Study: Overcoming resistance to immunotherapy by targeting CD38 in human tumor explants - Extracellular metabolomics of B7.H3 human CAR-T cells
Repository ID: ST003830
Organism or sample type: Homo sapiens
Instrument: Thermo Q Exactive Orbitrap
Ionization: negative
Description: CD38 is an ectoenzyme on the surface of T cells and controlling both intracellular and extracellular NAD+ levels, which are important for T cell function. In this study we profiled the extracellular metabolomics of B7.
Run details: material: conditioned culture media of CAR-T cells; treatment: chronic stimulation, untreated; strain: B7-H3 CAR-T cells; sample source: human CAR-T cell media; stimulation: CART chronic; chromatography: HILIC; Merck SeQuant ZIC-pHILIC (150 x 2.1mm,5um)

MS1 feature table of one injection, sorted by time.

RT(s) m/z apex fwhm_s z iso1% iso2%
308 122.036 1.2e6 5 - - -
308 106.041 1.2e6 5 - - -
308 145.051 1.2e6 6 - - -
308 153.067 1.1e6 5 - - -
308 148.051 1.1e6 5 - - -
308 131.036 1.0e6 7 - - -
308 644.250 1.0e6 26 - - -
308 109.040 9.6e5 5 - - -
308 317.068 8.2e5 14 - - -
308 136.051 8.1e5 6 - - -
308 175.062 7.3e5 7 - - -
308 323.106 6.5e5 52 - - -
308 163.062 6.4e5 9 - - -
308 134.036 5.3e5 7 - - -
308 118.040 4.9e5 38 - - -
308 150.067 4.6e5 9 - - -
308 133.051 4.6e5 7 - - -
308 119.025 4.5e5 8 - - -
308 435.063 4.2e5 14 1 30 56
308 255.062 4.0e5 3 - - -
308 147.066 3.4e5 16 - - -
308 113.035 3.3e5 36 - - -
308 145.070 3.0e5 44 - - -
308 248.973 2.8e5 37 - - -
308 99.020 2.7e5 21 - - -
309 91.036 8.0e5 7 - - -
309 176.071 7.3e5 87 - - -
309 224.090 7.3e5 44 - - -
309 91.034 5.3e5 15 - - -
309 82.954 5.0e5 13 - - -
309 135.045 4.7e5 16 - - -
309 244.118 3.8e5 44 - - -
310 196.028 9.0e5 39 - - -
310 231.044 4.3e5 40 - - -
310 84.045 2.7e5 30 - - -
310 154.087 2.7e5 129 - - -
311 241.035 5.2e5 48 - - -
311 231.050 2.6e5 11 - - -
312 367.081 7.1e5 14 - - -
312 232.118 3.7e5 39 - - -
312 135.066 3.4e5 11 - - -
312 102.056 3.0e5 85 - - -
312 209.083 2.6e5 14 - - -
313 552.164 1.3e6 14 1 33 -
313 175.047 6.7e5 13 - - -
313 89.021 6.3e5 13 - - -
313 91.049 5.1e5 10 - - -
313 91.044 4.9e5 21 - - -
313 228.051 4.3e5 36 - - -
313 189.021 3.1e5 17 - - -
313 450.160 2.7e5 13 - - -
315 190.076 1.3e6 15 - - -
315 195.013 7.9e5 18 - - -
315 391.081 5.1e5 14 - - -
315 226.083 3.8e5 21 - - -
315 136.028 3.7e5 18 - - -
315 163.040 2.8e5 32 - - -
316 133.996 5.9e5 14 - - -
316 161.045 4.5e5 34 - - -
317 107.036 1.6e6 9 - - -
317 72.993 9.4e5 16 - - -
317 353.049 6.9e5 20 - - -
317 121.052 5.8e5 11 - - -
317 145.052 5.1e5 9 - - -
317 122.036 4.7e5 15 - - -
317 197.005 3.7e5 14 - - -
317 74.024 3.2e5 44 - - -
317 305.096 2.8e5 24 - - -
318 157.013 2.5e6 17 - - -
318 293.051 9.6e5 17 - - -
318 230.066 5.6e5 44 - - -
318 172.987 3.6e5 13 - - -
319 142.051 1.7e6 48 - - -
319 210.973 1.4e6 5 - - -
319 247.045 8.5e5 45 - - -
319 392.172 7.1e5 5 - - -
319 132.056 5.7e5 11 - - -
319 296.099 4.5e5 17 - - -
319 435.134 3.7e5 9 - - -
319 188.092 3.6e5 28 - - -
319 91.030 3.6e5 13 - - -
319 105.019 3.0e5 28 - - -
320 333.091 1.9e6 9 - - -
320 192.048 1.9e6 10 - - -
320 216.087 1.7e6 47 1 12 -
320 98.024 1.1e6 71 - - -
320 110.024 1.1e6 28 - - -
320 137.024 6.1e5 30 - - -
320 263.051 5.6e5 13 - - -
320 239.140 4.8e5 82 - - -
320 414.086 4.3e5 31 - - -
320 285.025 3.1e5 22 - - -
320 299.040 2.9e5 33 - - -
320 337.073 2.7e5 11 - - -
320 138.019 2.6e5 14 - - -
320 390.130 2.6e5 11 - - -
321 124.040 5.4e5 57 - - -
321 152.035 4.2e5 18 - - -
321 345.063 2.7e5 25 - - -
323 171.077 1.9e6 16 - - -
